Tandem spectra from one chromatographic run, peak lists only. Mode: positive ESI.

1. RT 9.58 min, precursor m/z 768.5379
582.858;6
404.239;4
398.242;100
395.234;9
393.287;14
376.260;41

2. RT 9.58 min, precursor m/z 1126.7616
751.510;21
377.263;22
376.260;100

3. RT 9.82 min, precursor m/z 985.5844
985.584;100
456.261;7
385.225;6
369.252;7
341.256;5
318.182;20
300.170;18
270.181;29
199.144;6
159.092;19

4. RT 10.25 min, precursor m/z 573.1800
573.180;33
455.100;7
377.055;13
119.086;100
91.054;27

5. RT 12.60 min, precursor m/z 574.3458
301.142;100
296.195;43
223.143;16
205.086;12
149.024;33
95.034;5

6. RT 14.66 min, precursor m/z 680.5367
515.396;27
353.267;100
350.259;52
231.143;10

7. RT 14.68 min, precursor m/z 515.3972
515.396;32
387.243;18
350.258;100
331.216;9
313.206;14
295.194;21
240.148;5
231.144;39
131.002;17
112.028;32
85.101;6

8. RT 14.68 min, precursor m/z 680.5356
515.396;24
353.266;100
350.258;58
231.144;9

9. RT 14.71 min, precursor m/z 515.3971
515.396;35
387.242;22
350.258;100
331.216;10
313.206;13
295.194;21
240.148;6
231.143;45
223.049;25
131.002;16
112.028;31
95.086;5

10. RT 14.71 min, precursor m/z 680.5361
515.395;23
353.266;100
350.258;55
231.144;10

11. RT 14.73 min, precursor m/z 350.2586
350.258;100
313.206;52
295.195;62
131.002;100
112.028;39
71.085;7

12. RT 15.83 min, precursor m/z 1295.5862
1295.584;47
1293.589;11
977.936;14
660.291;34
659.288;100
637.305;9

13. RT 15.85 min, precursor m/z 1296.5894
1296.586;45
1293.595;5
977.936;20
660.290;35
659.286;100
637.304;5

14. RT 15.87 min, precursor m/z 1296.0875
977.938;20
659.287;100
637.305;5

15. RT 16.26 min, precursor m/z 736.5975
557.443;19
381.298;100
378.290;41
245.160;4

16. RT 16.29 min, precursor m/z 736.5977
557.442;17
381.298;100
378.290;38
245.160;4

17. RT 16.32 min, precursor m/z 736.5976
557.443;20
381.298;100
378.290;39
245.159;5

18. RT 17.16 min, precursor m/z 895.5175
895.511;100
623.319;7
368.123;10
355.128;7
351.121;6
336.111;22
324.121;5
322.108;5
294.177;8
265.189;17
256.061;9
254.045;6
250.178;12
248.160;9
236.035;6
234.182;9
198.991;4
178.120;7
129.932;3

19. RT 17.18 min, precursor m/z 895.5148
895.514;100
893.520;6
385.127;4
368.124;11
355.130;7
351.121;6
336.111;23
324.124;5
322.107;5
294.179;9
265.189;15
256.061;9
254.046;6
250.178;13
248.163;9
238.050;8
236.035;7
234.184;12
232.169;7
198.992;5
180.981;4
178.120;7

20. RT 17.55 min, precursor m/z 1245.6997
1245.698;92
1243.692;100
1170.640;8
1057.553;24
1015.547;11
972.503;11
829.410;5

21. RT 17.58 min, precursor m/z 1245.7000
1245.700;100
1243.693;89
1061.559;9
1057.556;23
1015.547;9
972.505;13
786.366;4

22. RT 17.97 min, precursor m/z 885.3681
885.366;60
767.287;4
689.243;8
649.210;6
495.134;4
377.057;9
119.086;100
91.054;16

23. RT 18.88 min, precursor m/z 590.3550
504.226;10
244.215;100
157.146;43
128.108;5
114.091;5
86.061;7

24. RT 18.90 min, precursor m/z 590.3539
504.224;10
244.214;100
227.213;17
201.160;5
157.146;45
128.107;5
114.092;7
86.060;9

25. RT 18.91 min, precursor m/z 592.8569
508.225;6
504.225;8
244.214;100
227.211;22
157.146;47
128.108;6
114.091;6
86.061;8

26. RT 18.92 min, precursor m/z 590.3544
534.222;5
504.225;11
244.215;100
227.212;19
157.146;45
114.091;5
86.060;8
73.052;5

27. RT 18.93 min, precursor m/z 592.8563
508.227;6
504.227;7
274.212;7
244.215;100
227.212;24
201.161;5
157.146;48
128.108;5
100.076;7
86.060;9

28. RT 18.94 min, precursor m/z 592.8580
508.226;5
504.224;7
274.213;6
244.215;100
227.212;17
212.201;4
157.146;46
127.112;4
114.092;4
86.060;9
73.052;5

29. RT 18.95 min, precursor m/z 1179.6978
906.494;100
876.494;7
720.360;10
690.362;41
642.353;6
604.301;10
574.302;4
534.222;11

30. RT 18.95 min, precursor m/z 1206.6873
1203.683;100
1132.632;8
1130.636;7
1019.546;32
1017.546;27
946.492;5
833.410;14
831.411;12

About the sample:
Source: Burkholderia cenocepacia
Mass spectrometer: impact II
Study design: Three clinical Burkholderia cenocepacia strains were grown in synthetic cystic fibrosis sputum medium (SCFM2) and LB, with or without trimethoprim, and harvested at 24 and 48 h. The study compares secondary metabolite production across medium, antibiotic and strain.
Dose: 30 uM
Strain: K56-2
Time: 48 h
Medium: SCFM2
Extract: C18 solid-phase extraction
Dataset: Burkholderia trimethoprim SCFM2vsLB
